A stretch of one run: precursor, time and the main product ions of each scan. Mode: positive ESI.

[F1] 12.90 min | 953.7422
strong (>30%): 953.7426
medium (5-30%): 200.9515 226.9521 298.2993
weak (<5%): 297.2954 315.3056 529.4271 951.8732

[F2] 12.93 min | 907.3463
strong (>30%): 907.3490
weak (<5%): 158.9663 200.9551 226.9503 515.1909 768.2892

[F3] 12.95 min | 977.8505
strong (>30%): 907.3478 908.3503 977.8520
medium (5-30%): 226.9524
weak (<5%): 200.9524 938.8639 975.7120

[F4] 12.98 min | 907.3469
strong (>30%): 907.3481
medium (5-30%): 226.9525
weak (<5%): 158.9653 200.9526 515.1919

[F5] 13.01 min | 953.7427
strong (>30%): 953.7448
weak (<5%): 179.0017 200.9541 226.9529 253.0176 267.0352 297.2973 529.4274 530.4283

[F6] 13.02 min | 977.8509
strong (>30%): 977.8530
weak (<5%): 226.9507 907.3401 908.3514 938.8568 939.8626

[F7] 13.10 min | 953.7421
strong (>30%): 953.7441
medium (5-30%): 226.9516 297.2961
weak (<5%): 158.9676 179.0031 193.0537 194.0553 200.9526 277.1467 298.2988 311.3109 381.3889 445.3354 529.4283 548.4385 640.5106 950.8216

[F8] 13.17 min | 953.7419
strong (>30%): 953.7446
weak (<5%): 158.9666 194.0539 200.9540 226.9494 263.0958 297.2969 298.2991 312.3138 445.3347 446.3335 462.8956 529.4288 530.4257 531.4313 949.8214 951.5654 951.7175

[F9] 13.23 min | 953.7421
strong (>30%): 953.7441
weak (<5%): 158.9655 193.0183 193.0538 200.9524 226.9532 297.2963 298.2984 311.3119 312.3161 431.2799 445.3343 520.3159 529.4249 698.6171 950.8115

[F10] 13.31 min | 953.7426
strong (>30%): 953.7444
weak (<5%): 179.0022 193.0179 200.9519 226.9522 297.2967 311.3149 378.9153 381.3914 445.3303 447.3344 529.4261 530.4290 617.1797 951.8428

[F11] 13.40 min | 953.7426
strong (>30%): 953.7440
weak (<5%): 158.9672 179.0018 193.0550 200.9533 226.9523 297.2972 311.3118 315.3072 336.9283 431.2777 445.3355 529.4244 530.4307 531.4278

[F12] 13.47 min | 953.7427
strong (>30%): 953.7443
weak (<5%): 158.9656 179.0045 200.9531 226.9523 263.0968 278.1500 297.2956 298.2995 381.3922 431.2818 445.3327 519.3131 530.4324 697.6170

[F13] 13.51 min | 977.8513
strong (>30%): 977.8533
weak (<5%): 200.9527 226.9524 436.8897 937.8589 938.8639 975.8405

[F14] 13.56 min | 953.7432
strong (>30%): 953.7441
weak (<5%): 158.9662 179.0018 200.9529 226.9520 263.0924 277.1461 278.1484 297.2971 311.3138 445.3331 529.4241 530.4298 697.6127 949.8221 951.7318

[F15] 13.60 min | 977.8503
strong (>30%): 977.8520
weak (<5%): 158.9643 200.9532 226.9531 937.8624 938.8700 939.8595 975.8372

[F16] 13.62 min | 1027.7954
strong (>30%): 1025.8015 1027.7985
medium (5-30%): 158.9678 200.9539 226.9510 297.2970 311.3149 1022.8680

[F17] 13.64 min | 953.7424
strong (>30%): 953.7444
weak (<5%): 179.0031 200.9535 226.9513 253.0215 263.0962 297.2965 298.2997 311.3112 315.3064 529.4283 530.4310 532.4310 546.8650 698.6168

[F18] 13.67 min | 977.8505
strong (>30%): 977.8527
weak (<5%): 158.9675 179.0018 200.9539 226.9518 572.8722 937.8610 938.8682

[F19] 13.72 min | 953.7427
strong (>30%): 953.7435
weak (<5%): 158.9655 200.9530 226.9513 277.1451 297.2971 298.2968 299.2913 311.3139 312.3159 381.3893 382.3932 445.3356 529.4287 530.4321 546.8724 951.7335

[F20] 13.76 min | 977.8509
strong (>30%): 977.8532
weak (<5%): 158.9651 200.9545 226.9517 937.8612 938.8572 939.8662

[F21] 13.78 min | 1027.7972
strong (>30%): 1025.8010 1027.7985
medium (5-30%): 158.9647 200.9520 226.9517
weak (<5%): 1022.8726

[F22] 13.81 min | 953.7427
strong (>30%): 953.7441
weak (<5%): 158.9664 179.0026 193.0176 200.9529 226.9529 263.0977 277.1470 297.2987 298.3000 311.3118 329.3217 445.3341 446.3334 529.4253 530.4259

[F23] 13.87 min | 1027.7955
strong (>30%): 1025.8002 1027.7983
medium (5-30%): 200.9528 226.9514

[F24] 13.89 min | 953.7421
strong (>30%): 953.7444
weak (<5%): 158.9652 179.0017 193.0557 200.9524 226.9519 297.2969 298.2981 311.3131 315.3065 445.3315 529.4257 530.4272 547.4407

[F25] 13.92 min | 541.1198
strong (>30%): 541.1200
medium (5-30%): 147.0681 281.0508 282.0518 283.0494
weak (<5%): 148.0681 200.9536 207.0328 221.0852 284.0492 299.0619 300.0627 326.9661 327.9667 328.9622 341.0157 342.0186 417.0342

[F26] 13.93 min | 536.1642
strong (>30%): 281.0510
medium (5-30%): 147.0676 207.0326 221.0854 282.0519 283.0484 299.0608 326.9653 327.9650 341.0171 415.0349 416.0354

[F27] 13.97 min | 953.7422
strong (>30%): 953.7440
weak (<5%): 174.9573 179.0023 200.9530 226.9517 297.2979 311.3118 445.3320 446.3333 529.4254 530.4298 531.4305 697.6121

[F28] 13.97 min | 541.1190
strong (>30%): 541.1196
medium (5-30%): 200.9524 281.0503 282.0517 283.0486 284.0478
weak (<5%): 147.0684 174.9559 209.0334 216.9409 221.0846 223.0791 326.9659 327.9642 328.9625 341.0168 343.0176 417.0363

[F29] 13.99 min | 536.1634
strong (>30%): 281.0509
medium (5-30%): 147.0677 148.0678 190.9426 200.9541 207.0332 216.9407 221.0848 265.0195 282.0525 283.0480 299.0620 326.9655 327.9660 328.9640 341.0174 415.0368 416.0357

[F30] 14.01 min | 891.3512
strong (>30%): 891.3535
weak (<5%): 158.9651 200.9529 341.1281 396.2400 415.1407 416.1453 499.1992 783.6909 784.6904 785.6896 786.6944 869.3680 870.3777

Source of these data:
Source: Streptomyces
Mass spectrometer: Bruker maXis ESI Quadrupole TOF
Material: agar culture extract
Medium: YPM agar
Extract: methanol, solid phase extraction
